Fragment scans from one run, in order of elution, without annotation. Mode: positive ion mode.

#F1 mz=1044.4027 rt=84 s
64.0904 = 58
70.0655 = 369
91.1037 = 68
181.0499 = 113
196.0974 = 92
231.0977 = 1000
288.1565 = 106
318.1293 = 147
400.3703 = 71
741.4008 = 82

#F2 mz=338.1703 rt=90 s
70.0654 = 770
72.0811 = 511
84.0809 = 874
86.0965 = 1000
120.0806 = 520
145.0970 = 565
164.0707 = 809
180.0768 = 766
182.0809 = 865
338.1674 = 630

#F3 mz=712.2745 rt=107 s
84.0808 = 35
134.0599 = 33
330.1191 = 645
331.1215 = 81
348.1302 = 1000
349.1334 = 146

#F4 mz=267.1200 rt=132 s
84.0809 = 6
121.0646 = 8
121.1011 = 14
149.0962 = 9
167.1067 = 18
185.1172 = 13
213.1115 = 6
231.1205 = 8
249.1091 = 10
267.1200 = 1000

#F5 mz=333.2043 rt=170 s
81.0700 = 605
84.0809 = 735
107.0490 = 614
107.0853 = 602
109.1012 = 542
269.1893 = 669
281.1158 = 706
287.1996 = 635
315.1947 = 596
333.2081 = 1000

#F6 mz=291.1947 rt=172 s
81.0700 = 795
95.0855 = 827
99.0441 = 1000
111.0807 = 697
119.0856 = 692
139.0753 = 900
144.1019 = 850
161.1325 = 608
257.1566 = 742
291.1971 = 704

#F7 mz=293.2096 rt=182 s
81.0700 = 875
95.0492 = 564
95.0855 = 731
105.0698 = 584
107.0857 = 511
119.0856 = 541
123.0805 = 927
133.1010 = 508
151.1122 = 641
275.1998 = 1000

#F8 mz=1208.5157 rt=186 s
126.0219 = 288
208.0639 = 93
209.1324 = 120
227.1432 = 128
319.2416 = 203
337.2522 = 485
462.2671 = 1000
463.2703 = 235
480.2774 = 269
498.2873 = 186

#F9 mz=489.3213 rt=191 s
95.0856 = 796
107.0856 = 855
119.0857 = 847
133.1012 = 903
145.1013 = 1000
159.1170 = 761
161.1323 = 776
173.1322 = 849
189.1272 = 832
489.3174 = 917

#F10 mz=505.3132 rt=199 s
89.0597 = 1000
95.0856 = 723
119.0855 = 582
133.1011 = 646
145.1011 = 792
159.1169 = 975
161.1328 = 769
173.1325 = 937
203.1431 = 550
469.2952 = 578

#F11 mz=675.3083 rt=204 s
86.0965 = 85
124.0757 = 86
180.1019 = 1000
181.1053 = 85
202.0833 = 121
327.1670 = 384
328.1705 = 73
383.1273 = 483
384.1295 = 80
470.2639 = 102

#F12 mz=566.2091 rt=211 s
409.2047 = 176
415.3203 = 159
427.2154 = 1000
428.2188 = 293
433.3321 = 184
445.2261 = 853
446.2289 = 260
525.1827 = 406
526.1862 = 137
543.1933 = 433

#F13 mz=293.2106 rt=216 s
69.0702 = 364
81.0700 = 641
93.0699 = 358
95.0855 = 461
105.0700 = 378
107.0855 = 655
121.1012 = 359
133.1011 = 364
275.2000 = 1000
293.2081 = 662

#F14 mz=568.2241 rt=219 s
393.2098 = 302
411.2207 = 686
412.2241 = 187
429.2313 = 527
430.2340 = 162
447.2417 = 431
509.1883 = 170
527.1987 = 1000
528.2017 = 329
545.2091 = 224

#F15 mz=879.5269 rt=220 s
159.1167 = 38
213.1636 = 60
227.1791 = 34
241.1948 = 44
319.2416 = 33
337.2520 = 48
355.2632 = 1000
356.2664 = 215
373.2736 = 582
374.2770 = 123

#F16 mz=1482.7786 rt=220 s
337.2520 = 45
355.2632 = 1000
356.2664 = 171
373.2737 = 896
374.2770 = 150
391.2842 = 39
408.3107 = 148
426.3216 = 30

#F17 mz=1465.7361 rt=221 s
213.1637 = 40
337.2521 = 44
355.2632 = 1000
356.2664 = 161
373.2737 = 801
374.2770 = 114

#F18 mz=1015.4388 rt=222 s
355.2633 = 522
356.2665 = 211
373.2740 = 376
374.2771 = 165
411.2201 = 91
413.2662 = 1000
429.2340 = 170
447.2418 = 95
527.1983 = 401
528.2012 = 88

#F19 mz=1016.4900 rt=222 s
355.2633 = 199
356.2669 = 85
373.2743 = 121
374.2775 = 61
413.2663 = 1000
414.2693 = 224
429.2340 = 132
447.2415 = 69
527.1996 = 245
528.2028 = 83

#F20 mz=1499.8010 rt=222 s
337.2513 = 45
355.2633 = 1000
356.2668 = 160
373.2738 = 905
374.2772 = 151
391.2850 = 46
408.3108 = 118

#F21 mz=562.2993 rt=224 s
145.1011 = 38
229.1588 = 38
269.1900 = 56
393.2791 = 120
411.2893 = 252
412.2924 = 75
429.2998 = 1000
430.3034 = 335
482.3475 = 433
483.3508 = 156

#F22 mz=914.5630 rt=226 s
159.1170 = 42
247.1688 = 36
261.1842 = 38
337.2519 = 47
355.2631 = 456
356.2664 = 93
373.2737 = 1000
374.2770 = 227
391.2854 = 37
408.3108 = 60

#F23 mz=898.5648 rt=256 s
161.1326 = 48
337.2515 = 48
355.2633 = 571
356.2669 = 131
357.2790 = 149
358.2822 = 66
373.2738 = 1000
374.2771 = 219
391.2841 = 71
426.3212 = 105

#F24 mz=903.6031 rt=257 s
397.2693 = 38
429.2614 = 67
431.2767 = 1000
432.2799 = 198
495.3080 = 354
496.3114 = 109

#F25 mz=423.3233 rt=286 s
81.0700 = 742
95.0855 = 1000
109.1014 = 677
119.0855 = 655
133.1012 = 672
149.0960 = 671
159.1170 = 666
185.1325 = 612
187.1483 = 593
423.3178 = 697

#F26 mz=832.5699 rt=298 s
62.0605 = 256
155.0104 = 59
268.2633 = 73
299.2575 = 1000
300.2608 = 194
379.2241 = 60
422.2664 = 231
423.2704 = 49
440.2774 = 303
441.2820 = 60

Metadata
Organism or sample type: Mus musculus
Acquired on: Q Exactive
Study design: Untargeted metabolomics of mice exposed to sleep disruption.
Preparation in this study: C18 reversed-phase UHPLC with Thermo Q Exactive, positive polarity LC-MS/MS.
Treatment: sleep disruption (group not specified)
Strain: C57BL/6N
Method: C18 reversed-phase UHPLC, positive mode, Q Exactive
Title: ONR MouseStudy
Keywords: Sleep disruption
Accession: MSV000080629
